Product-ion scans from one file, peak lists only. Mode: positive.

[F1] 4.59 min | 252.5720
79.0218:350
189.0669:255
210.0635:468
219.0689:999

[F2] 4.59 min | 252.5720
79.0217:570
189.0676:279
192.9628:157
210.0641:340
219.0694:999

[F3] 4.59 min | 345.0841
306.0771:662
306.5788:184
345.0844:999

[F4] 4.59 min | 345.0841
79.0214:469
149.0594:999
167.0700:509
176.9891:548
194.9998:453
237.0095:413

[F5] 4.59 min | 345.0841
92.0251:808
92.0313:433
149.0601:999
167.0703:690
176.9898:457
237.0103:469

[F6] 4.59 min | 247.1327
217.1195:207
247.1327:999

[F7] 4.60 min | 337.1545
323.0929:225
337.1547:999

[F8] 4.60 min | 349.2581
349.2582:999

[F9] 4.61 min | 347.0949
308.0878:392
328.6012:546
343.6066:618
347.0951:999

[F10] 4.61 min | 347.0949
98.9753:493
195.0002:376
308.0874:999
319.1448:357

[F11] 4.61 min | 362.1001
308.0877:185
310.1075:104
323.0929:225
337.1547:999
338.1584:189
347.0951:537
348.0966:106
362.1004:806

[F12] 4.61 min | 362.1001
98.9755:619
158.9964:614
174.0915:999
176.9892:750
177.0064:573
195.0004:747
323.0941:852
349.1542:647

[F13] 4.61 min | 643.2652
347.0951:89
369.2177:66
499.2079:825
500.2113:255
521.1902:54
529.2186:999
530.2217:299
531.2253:66
551.2007:55
643.2656:109

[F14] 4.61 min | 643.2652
473.2070:178
643.2638:999

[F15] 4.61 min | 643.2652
643.2645:999

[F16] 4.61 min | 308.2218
308.2221:999

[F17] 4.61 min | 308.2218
290.2107:423
308.2213:999

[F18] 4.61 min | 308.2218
92.0276:912
308.2218:999

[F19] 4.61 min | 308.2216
290.2110:236
308.2212:999

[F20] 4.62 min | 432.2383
201.1639:913
202.1674:116
432.2384:999

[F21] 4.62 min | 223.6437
223.6437:999

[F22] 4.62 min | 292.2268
292.2269:999

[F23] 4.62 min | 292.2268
101.0033:216
274.2151:190
292.2264:999

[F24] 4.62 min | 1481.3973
582.3492:169
587.3036:126
760.1772:999
760.6791:880
761.1801:375
761.6818:149
768.1647:324
769.1647:123
770.1641:79
1481.3973:585

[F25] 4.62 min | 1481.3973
119.0493:449
127.0393:675
147.0443:930
213.0912:519
287.0551:999

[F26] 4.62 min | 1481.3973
147.0443:999
287.0557:624

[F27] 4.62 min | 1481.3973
287.0552:999

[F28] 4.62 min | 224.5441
217.0143:224
219.0097:999
220.0129:48
221.0053:362
222.0101:130

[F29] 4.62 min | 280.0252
79.0216:999

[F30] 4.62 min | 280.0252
63.9983:44
79.0216:999

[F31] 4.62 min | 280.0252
79.0216:999
92.0278:58

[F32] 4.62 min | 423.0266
219.0097:72
243.0378:42
280.0253:53
287.0546:999
288.0578:169

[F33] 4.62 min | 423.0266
92.0269:185
358.9833:902
372.9628:228
376.9935:675
381.9995:999

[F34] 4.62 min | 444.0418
217.0143:224
219.0097:999
221.0053:362
222.0101:130
225.0096:136
243.0378:587
280.0253:859
287.0879:105
418.9872:233
444.0418:335

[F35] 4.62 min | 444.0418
361.0223:999
379.0326:314
421.0247:291

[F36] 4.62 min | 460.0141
219.0097:72
243.0378:42
280.0253:53
287.0546:999
288.0578:169
460.0141:40

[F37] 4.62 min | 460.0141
358.9844:499
376.9945:408
418.9878:999

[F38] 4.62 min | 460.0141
358.9842:585
376.9953:430
418.9874:999

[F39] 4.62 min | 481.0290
219.0097:72
243.0378:42
280.0253:53
287.0546:999
288.0578:169
460.0141:40

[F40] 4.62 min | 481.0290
361.0230:999
379.0327:443
421.0249:497

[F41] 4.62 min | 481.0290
92.0275:216
361.0234:999
379.0330:447
421.0267:408

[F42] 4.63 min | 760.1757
582.3492:169
583.3524:41
587.3036:126
760.1772:999

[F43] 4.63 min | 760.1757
147.0444:743
287.0559:461
474.1258:620
617.1514:999
617.6512:509

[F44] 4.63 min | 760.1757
147.0442:513
287.0536:450
474.1257:876
617.1531:999
617.6512:629

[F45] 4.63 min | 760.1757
147.0442:999
474.1262:590
617.1524:657

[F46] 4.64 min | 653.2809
176.0089:350
204.0003:325
219.9727:298
240.9876:969
256.9599:315
273.9627:259
301.9578:870
319.0018:324
329.1386:999
330.1419:220

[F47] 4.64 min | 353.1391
347.1497:941
348.1528:163
351.1433:194
353.1391:999

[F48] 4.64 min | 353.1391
92.0270:859
293.1167:999

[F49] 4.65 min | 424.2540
262.0975:670
424.2540:999

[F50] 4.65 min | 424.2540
92.0265:618
183.1383:733
201.1484:999

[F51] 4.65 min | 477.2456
262.0975:670
285.1098:601
286.1161:423
424.2540:999
429.2091:617
477.2456:729

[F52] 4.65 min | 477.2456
477.2467:999

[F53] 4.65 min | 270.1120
242.1172:343
270.1122:999

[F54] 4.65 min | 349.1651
345.1703:174
349.1651:999

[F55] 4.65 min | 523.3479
281.1511:277
302.1601:467
303.1603:218
320.1585:290
366.1917:682
425.2155:198
427.1793:790
428.1833:163
523.3480:999

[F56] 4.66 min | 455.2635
455.2627:999

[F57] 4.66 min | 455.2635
92.0288:999
275.2012:820
293.2101:991

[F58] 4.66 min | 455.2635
92.0233:282
92.0297:999
275.1996:324
293.2116:369

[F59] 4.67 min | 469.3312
92.0265:999
469.3298:850

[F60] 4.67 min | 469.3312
92.0301:722
469.3309:999

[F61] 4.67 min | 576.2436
331.1651:245
423.3257:198
449.2796:119
498.2283:104
537.7388:692
538.7402:121
539.2596:166
545.2246:181
557.7500:238
576.2443:999

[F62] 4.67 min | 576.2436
92.0287:264
219.0168:241
237.0280:285
261.0280:270
279.0382:999
321.0487:554
498.2299:409
498.7311:206
537.2350:432
537.7407:191

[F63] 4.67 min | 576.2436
219.0175:179
237.0282:222
261.0285:266
279.0386:999
321.0488:402
498.2308:472
498.7307:299
537.2363:495
537.7378:218

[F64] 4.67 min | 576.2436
219.0180:167
233.1538:190
237.0289:208
261.0286:220
279.0383:999
321.0513:387
498.2300:495
498.7316:204
537.2370:329
537.7367:235

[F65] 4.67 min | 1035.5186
537.7388:668
576.2443:965
576.7458:597
577.2455:285
957.5058:440
974.5324:999
975.5354:541
979.4875:556
980.4920:308
1035.5198:728

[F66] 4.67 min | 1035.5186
79.0216:999
85.0287:130
92.0299:259

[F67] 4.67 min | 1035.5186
79.0217:999
85.0287:149
469.3305:142

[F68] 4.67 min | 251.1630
186.9283:999

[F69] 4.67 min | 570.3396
570.3395:999

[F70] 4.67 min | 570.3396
92.0262:999
104.1068:400
184.0728:390

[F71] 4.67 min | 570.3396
92.0251:999
104.1069:632
570.3330:613

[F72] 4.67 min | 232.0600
213.5662:313
232.0600:999

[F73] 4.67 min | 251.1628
247.1326:184
251.1628:999

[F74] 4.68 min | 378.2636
338.2327:739
378.2636:999

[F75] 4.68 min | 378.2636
378.2652:999

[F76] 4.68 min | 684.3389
378.2636:595
684.3401:999

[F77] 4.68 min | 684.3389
684.3392:999

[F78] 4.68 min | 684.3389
92.0246:729
92.0307:999

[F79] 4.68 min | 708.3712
684.3401:99
685.3432:37
708.3719:999

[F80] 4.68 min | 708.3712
86.0604:98
86.0968:303
92.0268:115
120.0806:137
128.0818:294
146.0600:165
156.0768:180
181.1334:299
223.1553:110
708.3715:999

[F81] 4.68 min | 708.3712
86.0967:181
92.0275:181
120.0806:92
128.0818:159
146.0595:79
156.0767:138
181.1331:196
223.1545:94
708.3698:999

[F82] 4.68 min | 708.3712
86.0968:274
92.0263:155
120.0810:145
128.0819:246
156.0768:150
181.1337:227
708.3696:999

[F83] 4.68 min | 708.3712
92.0249:395
708.3703:999

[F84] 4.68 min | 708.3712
181.1337:453
708.3749:999

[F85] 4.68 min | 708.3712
92.0284:343
708.3705:999

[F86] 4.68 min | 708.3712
708.3647:999

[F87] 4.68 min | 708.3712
92.0299:776
708.3680:999

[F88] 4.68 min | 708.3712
708.3679:999

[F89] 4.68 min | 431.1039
232.0600:999
233.0574:105
246.0466:173
250.0457:93
251.1273:839
252.1306:125
364.0836:182
400.0623:171
401.0705:214
431.1040:262

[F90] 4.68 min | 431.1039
92.0285:216
145.0173:220
163.0274:999
181.0380:410
237.0435:229
277.0743:332
295.0850:219
307.0846:590
353.0901:425
367.0883:348

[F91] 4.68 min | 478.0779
232.0600:999
246.0466:173
251.1273:839
252.1306:125
327.1182:117
364.0836:182
400.0623:171
401.0705:214
431.1040:262
478.0782:336

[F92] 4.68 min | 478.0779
145.0645:290
223.0048:337
241.0151:300
310.0497:364
312.0107:769
370.0508:306
382.0508:308
399.9867:474
417.9980:533
478.0843:999

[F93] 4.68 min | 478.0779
145.0645:839
223.0055:811
312.0109:999

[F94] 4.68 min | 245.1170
84.9601:999
102.9703:174
157.0110:72
162.9735:335
166.9950:80
180.9841:998
184.9775:79
185.0055:173
189.0546:70
198.9948:217

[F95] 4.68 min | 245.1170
84.9600:666
88.9527:62
102.9702:127
157.0109:52
162.9733:245
180.9838:999
184.9773:69
185.0054:168
189.0541:71
198.9943:142

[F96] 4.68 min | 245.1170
84.9598:926
88.9526:66
102.9700:118
157.0107:65
162.9731:287
180.9836:999
184.9769:73
185.0049:194
189.0533:74
198.9944:190

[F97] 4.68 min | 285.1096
285.1096:999

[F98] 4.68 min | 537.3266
285.1096:817
286.1156:278
537.3272:999

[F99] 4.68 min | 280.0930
261.5993:536
280.0930:999

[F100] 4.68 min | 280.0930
79.0218:999
92.0254:641
134.9790:540
152.9896:665
201.0916:813
